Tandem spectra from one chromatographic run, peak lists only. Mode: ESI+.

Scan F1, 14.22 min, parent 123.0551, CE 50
123.0553 100; 80.0495 42; 50.1323 28

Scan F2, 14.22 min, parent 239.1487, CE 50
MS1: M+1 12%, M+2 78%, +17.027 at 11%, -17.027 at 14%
228.4225 100; 222.5938 39; 228.3959 37; 109.1326 33; 111.8678 30; 165.4002 30; 65.7226 29; 58.0478 28
125.8015 28

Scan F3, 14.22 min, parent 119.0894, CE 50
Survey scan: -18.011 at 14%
73.0831 100; 86.4660 84; 69.1166 76; 48.5455 74; 72.8626 73; 69.1538 70

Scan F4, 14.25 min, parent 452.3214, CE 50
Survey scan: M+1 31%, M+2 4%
89.0600 100; 125.9233 80; 111.0838 78; 190.8823 77

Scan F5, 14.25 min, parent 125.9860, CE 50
89.2474 100; 123.7506 97; 86.0412 93

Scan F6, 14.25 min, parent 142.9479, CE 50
118.1574 100; 73.0141 99; 92.7323 96; 70.0647 96; 48.7367 93; 86.4623 87

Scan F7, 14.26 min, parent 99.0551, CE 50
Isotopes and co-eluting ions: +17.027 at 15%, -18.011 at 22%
99.0556 100; 51.9002 61; 72.5636 57; 44.3200 53; 50.4330 52; 49.5594 50; 41.6962 49

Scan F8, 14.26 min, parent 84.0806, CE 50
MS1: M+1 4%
84.0807 100; 56.0494 19

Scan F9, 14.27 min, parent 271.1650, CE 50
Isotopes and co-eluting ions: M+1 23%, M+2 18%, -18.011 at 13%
228.4146 100; 53.2032 58; 62.1578 47; 171.7542 47; 243.6953 46; 51.2946 44

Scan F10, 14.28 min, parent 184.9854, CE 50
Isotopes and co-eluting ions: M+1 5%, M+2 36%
105.2324 100; 153.6579 98; 76.1637 97; 104.6304 88

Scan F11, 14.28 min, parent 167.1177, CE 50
121.0842 100; 139.1228 41; 101.0188 31; 167.1191 30; 122.0709 29

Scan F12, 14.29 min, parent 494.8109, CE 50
228.4176 100; 92.6107 25; 66.8916 22; 118.3985 22; 74.6188 21; 216.3625 20; 58.7506 19; 76.5707 19
87.8601 19

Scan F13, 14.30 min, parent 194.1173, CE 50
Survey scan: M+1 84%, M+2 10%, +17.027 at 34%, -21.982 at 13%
135.0441 100; 194.1174 48; 58.0651 33; 191.1031 24; 173.8263 21

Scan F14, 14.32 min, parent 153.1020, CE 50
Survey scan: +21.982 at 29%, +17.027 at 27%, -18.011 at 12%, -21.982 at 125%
66.0431 100; 48.3007 96; 54.5926 94; 78.0200 87; 101.4217 85; 147.3548 85

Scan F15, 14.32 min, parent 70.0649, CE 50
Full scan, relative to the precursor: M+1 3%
70.0650 100; 46.0350 1

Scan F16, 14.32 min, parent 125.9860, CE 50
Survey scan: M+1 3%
84.9599 100; 72.9355 91; 90.7163 86; 85.1478 78; 41.3525 76

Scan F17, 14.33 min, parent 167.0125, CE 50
121.0842 100; 139.1231 51; 76.0653 32; 75.9091 27

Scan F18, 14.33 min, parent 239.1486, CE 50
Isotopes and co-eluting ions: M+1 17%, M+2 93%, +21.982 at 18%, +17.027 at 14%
228.4291 100; 228.3986 38; 56.7954 22; 181.3996 21; 52.3674 20; 169.2746 20; 118.5991 20; 191.1575 19
57.6702 19; 71.4196 18; 95.5172 18

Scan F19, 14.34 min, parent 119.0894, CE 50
43.6709 100; 58.0653 90; 91.4236 86; 119.0892 85; 81.1635 82; 61.5322 80; 54.8656 78; 54.7997 74

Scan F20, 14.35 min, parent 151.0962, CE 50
40.2003 100

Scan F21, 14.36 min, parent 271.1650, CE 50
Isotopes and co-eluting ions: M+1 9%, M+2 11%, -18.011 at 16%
228.4178 100; 79.1614 37; 113.0486 35; 142.2440 32; 65.0345 31; 53.5689 31

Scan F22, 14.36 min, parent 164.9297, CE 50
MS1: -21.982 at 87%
40.1793 100; 78.0764 99; 97.0261 92; 46.5976 91; 84.3686 87; 49.7425 79

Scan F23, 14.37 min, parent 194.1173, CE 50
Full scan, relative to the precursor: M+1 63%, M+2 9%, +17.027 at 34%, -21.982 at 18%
135.0440 100; 194.1172 41; 107.0489 40; 57.9530 20

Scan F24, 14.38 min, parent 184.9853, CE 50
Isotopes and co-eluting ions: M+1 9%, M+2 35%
45.0524 100; 64.3594 88; 169.3319 85; 170.3977 84

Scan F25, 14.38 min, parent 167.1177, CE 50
121.0836 100; 167.1178 47; 104.0573 35; 84.9594 29

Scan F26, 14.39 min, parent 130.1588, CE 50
84.0443 100; 84.0806 86; 130.1587 18; 51.9342 9; 120.9390 8

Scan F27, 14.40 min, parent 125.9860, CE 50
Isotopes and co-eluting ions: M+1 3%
84.9598 100; 81.8659 72; 119.5677 62

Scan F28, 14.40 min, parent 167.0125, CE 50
121.0843 100; 139.1240 32; 143.9202 28; 80.0722 28

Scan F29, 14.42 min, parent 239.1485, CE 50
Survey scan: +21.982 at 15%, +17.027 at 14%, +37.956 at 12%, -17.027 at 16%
228.4137 100; 153.1450 52; 63.3331 49; 237.2760 48

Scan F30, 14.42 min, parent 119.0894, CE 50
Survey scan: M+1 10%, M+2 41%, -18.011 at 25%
48.0309 100; 106.2424 75

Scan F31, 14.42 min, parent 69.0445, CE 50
69.0446 100

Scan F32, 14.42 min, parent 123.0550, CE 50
123.0550 100; 80.0493 30; 49.5640 24; 40.6128 22

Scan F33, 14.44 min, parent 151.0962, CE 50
101.9470 100; 74.7553 96

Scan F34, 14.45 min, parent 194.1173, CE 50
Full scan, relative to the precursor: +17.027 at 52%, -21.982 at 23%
135.0434 100; 194.1176 35; 101.0207 21; 58.9207 20

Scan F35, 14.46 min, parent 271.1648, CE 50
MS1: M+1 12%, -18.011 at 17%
228.4123 100; 90.4991 21; 241.7564 19; 172.3908 19; 96.3598 18; 66.1727 18; 61.5610 17; 104.9748 17

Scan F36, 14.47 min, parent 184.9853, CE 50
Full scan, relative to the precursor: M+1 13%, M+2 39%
95.0898 100; 60.3709 75; 163.3592 73; 50.4017 70; 47.4114 69

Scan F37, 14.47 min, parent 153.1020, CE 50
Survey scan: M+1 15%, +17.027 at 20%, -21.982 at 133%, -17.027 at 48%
153.1019 100; 84.3725 98; 56.1270 90; 61.0496 84

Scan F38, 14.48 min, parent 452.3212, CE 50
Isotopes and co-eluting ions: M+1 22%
228.4110 100; 89.0592 35; 145.7799 33; 149.2941 32; 382.0851 32; 178.3693 30; 65.3684 29; 261.1250 28
70.3368 27

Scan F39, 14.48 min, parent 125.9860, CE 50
84.9599 100; 70.9501 75; 47.0552 71

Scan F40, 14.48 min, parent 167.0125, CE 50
121.0841 100; 145.1893 30; 59.0915 30; 105.8766 30; 71.0946 28

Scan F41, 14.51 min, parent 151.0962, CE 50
40.6122 100; 94.7525 97; 78.8375 95; 52.3487 81

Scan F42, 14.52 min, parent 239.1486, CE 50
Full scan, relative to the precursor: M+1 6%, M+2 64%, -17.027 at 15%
228.4274 100; 94.5943 51; 113.3249 50; 210.7012 49; 101.9372 42; 120.5705 40

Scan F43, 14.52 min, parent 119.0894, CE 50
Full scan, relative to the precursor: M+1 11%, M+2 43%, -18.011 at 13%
87.7427 100; 89.9507 79; 46.2690 77

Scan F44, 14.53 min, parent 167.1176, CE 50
121.0842 100; 84.9597 51; 139.1230 38; 154.9966 36; 105.9717 34; 52.0447 31

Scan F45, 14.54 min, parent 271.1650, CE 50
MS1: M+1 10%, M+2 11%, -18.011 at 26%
228.4229 100; 115.9194 39; 96.3970 39; 125.3924 37; 172.4285 36; 118.2754 36; 95.1588 34; 92.9602 34
77.6647 33; 74.3197 30

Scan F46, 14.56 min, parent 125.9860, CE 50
55.0542 100; 66.4520 95; 60.1900 93; 78.0793 92; 56.6685 91; 122.7863 90; 65.1120 89; 43.6299 79

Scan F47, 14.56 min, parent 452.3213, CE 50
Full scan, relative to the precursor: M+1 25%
228.4306 100; 228.4024 73; 163.1343 47; 51.1670 44; 53.1631 44; 232.1187 42; 103.2607 42; 121.5496 41
62.0380 38; 53.5007 38; 50.2872 35

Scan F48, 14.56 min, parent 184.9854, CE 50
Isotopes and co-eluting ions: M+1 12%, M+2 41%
122.1959 100; 42.9981 92; 47.4675 92; 48.0818 88; 177.0590 81

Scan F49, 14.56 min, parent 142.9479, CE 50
53.0185 100; 53.8599 96; 57.0520 96; 119.6463 88; 49.4541 86

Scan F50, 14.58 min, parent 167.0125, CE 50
121.0844 100; 84.9598 75; 139.1224 55; 148.0299 39

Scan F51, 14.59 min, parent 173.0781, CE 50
94.6435 100; 45.7363 99; 40.5338 89; 71.2266 77

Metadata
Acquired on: Thermo Orbitrap Exploris 240
Sample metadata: run type: blank; material: Bacterial cells
Title: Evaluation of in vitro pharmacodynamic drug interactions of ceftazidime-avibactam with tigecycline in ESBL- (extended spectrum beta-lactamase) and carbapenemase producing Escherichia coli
